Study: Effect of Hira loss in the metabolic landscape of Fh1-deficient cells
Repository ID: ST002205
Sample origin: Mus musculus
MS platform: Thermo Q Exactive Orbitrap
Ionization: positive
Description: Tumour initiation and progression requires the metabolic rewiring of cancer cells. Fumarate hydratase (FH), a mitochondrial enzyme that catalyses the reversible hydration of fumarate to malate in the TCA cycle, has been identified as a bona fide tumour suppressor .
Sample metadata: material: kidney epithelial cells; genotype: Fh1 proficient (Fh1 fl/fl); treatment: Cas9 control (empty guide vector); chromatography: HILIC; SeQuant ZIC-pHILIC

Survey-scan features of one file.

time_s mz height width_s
99 105.074 5.3e5 20
99 212.076 4.9e5 23
99 554.733 4.3e5 6
99 811.666 3.2e5 19
99 188.092 3.0e5 18
100 151.096 8.2e5 15
100 291.101 3.7e5 8
100 749.614 2.6e5 30
101 242.099 1.2e6 8
101 84.396 4.6e5 7
101 125.090 4.6e5 14
101 81.505 4.3e5 5
101 298.274 4.2e5 29
102 215.094 1.6e6 28
102 282.279 1.0e6 25
102 231.133 8.3e5 21
102 271.074 8.1e5 7
102 213.123 6.8e5 38
102 202.107 6.4e5 14
102 367.335 6.4e5 21
102 113.071 5.7e5 27
102 141.113 5.6e5 25
102 532.720 5.3e5 9
102 184.097 4.8e5 7
102 129.138 4.6e5 22
102 113.090 4.2e5 20
102 205.037 3.9e5 9
102 539.226 3.4e5 7
102 190.957 3.3e5 9
102 168.113 3.3e5 14
102 115.095 2.8e5 24
103 246.242 2.4e6 30
103 355.063 2.2e6 15
103 213.094 1.8e6 28
103 298.096 1.1e6 32
103 382.200 9.2e5 20
103 215.139 8.4e5 15
103 100.076 4.0e5 14
103 87.623 3.4e5 27
103 841.648 3.3e5 7
103 386.377 2.9e5 7
103 610.540 2.7e5 9
103 490.709 2.6e5 9
105 196.064 1.1e6 10
105 146.081 1.1e6 13
105 86.060 1.0e6 20
105 732.586 9.1e5 21
105 157.170 5.4e5 39
105 156.081 2.6e5 10
105 136.087 2.5e5 16
106 157.097 5.1e5 31
106 305.251 4.3e5 20
106 221.138 2.3e5 16
107 212.103 2.3e6 24
107 235.080 5.8e5 25
107 356.066 4.4e5 14
107 129.066 4.3e5 29
107 176.092 3.6e5 8
107 212.129 3.3e5 12
108 274.094 1.5e6 20
108 370.354 1.5e6 23
108 195.088 8.3e5 27
108 212.079 7.1e5 24
108 511.377 6.2e5 36
108 168.069 5.3e5 24
108 203.102 4.9e5 16
108 196.080 4.8e5 17
108 130.123 4.8e5 44
108 227.139 3.9e5 9
108 161.092 3.6e5 9
108 212.117 3.5e5 16
108 791.624 3.5e5 10
108 111.092 3.3e5 14
108 212.126 2.9e5 8
108 200.092 2.7e5 8
108 135.101 2.6e5 39
108 317.170 2.4e5 18
109 257.153 1.9e6 22
109 315.158 1.7e6 22
109 212.081 1.2e6 25
109 118.122 1.1e6 8
109 212.111 7.4e5 21
109 323.174 6.5e5 20
109 469.704 3.8e5 9
109 88.112 3.6e5 8
109 90.055 3.6e5 9
109 139.050 3.5e5 19
109 126.102 2.9e5 13
109 539.226 2.9e5 7
110 445.164 2.6e6 20
110 212.087 2.4e6 29
110 261.144 1.1e6 13
110 250.051 9.9e5 28
110 102.128 8.6e5 35
110 100.112 6.3e5 37
110 120.065 6.2e5 25
110 171.076 4.8e5 13
110 212.115 4.0e5 17
110 216.066 3.0e5 8
110 169.097 2.5e5 9
110 802.626 2.3e5 16
112 136.112 1.3e6 34
112 656.251 9.5e5 21
112 272.106 6.0e5 21
112 84.620 6.0e5 9
112 247.246 5.4e5 12
112 262.165 5.3e5 13
112 236.073 5.0e5 13
112 270.148 4.6e5 17
112 128.070 4.3e5 20
112 825.654 2.9e5 15
112 611.184 2.6e5 6
112 842.660 2.5e5 19
113 302.305 5.2e5 28
113 84.284 4.7e5 5
113 132.065 3.6e5 8
113 212.071 2.8e5 15
113 96.064 2.6e5 10
114 141.066 9.1e5 14
114 229.154 3.7e5 12
114 178.122 3.6e5 29
115 326.377 2.7e6 20
116 215.070 4.2e5 21
117 84.284 3.1e5 9
117 253.154 3.0e5 12
117 275.103 2.9e5 15
117 396.216 2.5e5 10
120 219.097 6.5e5 21
120 114.055 4.4e5 27
121 98.984 4.3e5 23
123 304.299 3.5e5 22
127 332.331 4.7e5 22
130 167.093 3.9e5 13
130 250.988 2.9e5 37
131 276.195 5.7e5 38
132 376.059 2.3e5 41
134 79.021 2.2e6 30
141 298.274 4.8e5 25
144 183.078 2.7e5 29
145 86.096 1.4e6 14
145 414.259 7.3e5 21
145 190.957 6.9e5 19
145 218.211 6.2e5 12
145 332.185 4.6e5 33
145 331.201 3.2e5 36
145 223.169 2.6e5 11
145 228.196 2.3e5 38
145 214.086 2.3e5 15
146 428.275 2.7e6 27
146 257.149 2.2e6 30
146 207.124 1.5e6 22
146 130.086 1.4e6 8
146 285.180 9.3e5 23
146 188.958 7.8e5 19
146 271.165 3.6e5 50
146 353.207 3.4e5 44
146 221.169 2.7e5 20
146 302.159 2.3e5 16
148 272.258 6.4e5 12
148 701.558 6.0e5 18
148 358.233 3.5e5 15
149 215.070 1.2e6 8
149 308.196 2.7e5 33
150 190.117 7.2e5 15
150 316.175 5.1e5 15
150 612.181 3.1e5 19
150 689.558 2.8e5 13
150 243.149 2.6e5 33
151 137.082 2.7e5 7
152 536.165 1.6e6 11
152 123.092 7.1e5 7
152 151.123 7.0e5 10
152 190.097 5.0e5 13
152 675.542 4.2e5 13
152 685.202 3.6e5 21
152 758.220 2.5e5 41
152 370.186 2.2e5 15
153 144.982 2.8e6 15
153 313.175 1.2e6 16
153 284.197 1.0e6 7
153 167.101 9.7e5 18
153 273.167 9.5e5 11
153 251.185 9.5e5 123
153 288.144 9.0e5 14
153 610.183 8.4e5 14
153 401.247 8.4e5 63
153 365.206 8.1e5 47
153 336.180 8.0e5 19
153 195.123 6.7e5 21
153 151.032 6.2e5 9
153 384.221 6.1e5 41
153 240.170 6.1e5 7
153 229.141 6.0e5 6
153 286.201 5.0e5 33
153 813.682 4.4e5 10
153 388.196 4.3e5 14
153 388.254 3.1e5 28
153 300.201 3.0e5 27
153 686.201 2.9e5 20
153 421.233 2.9e5 16
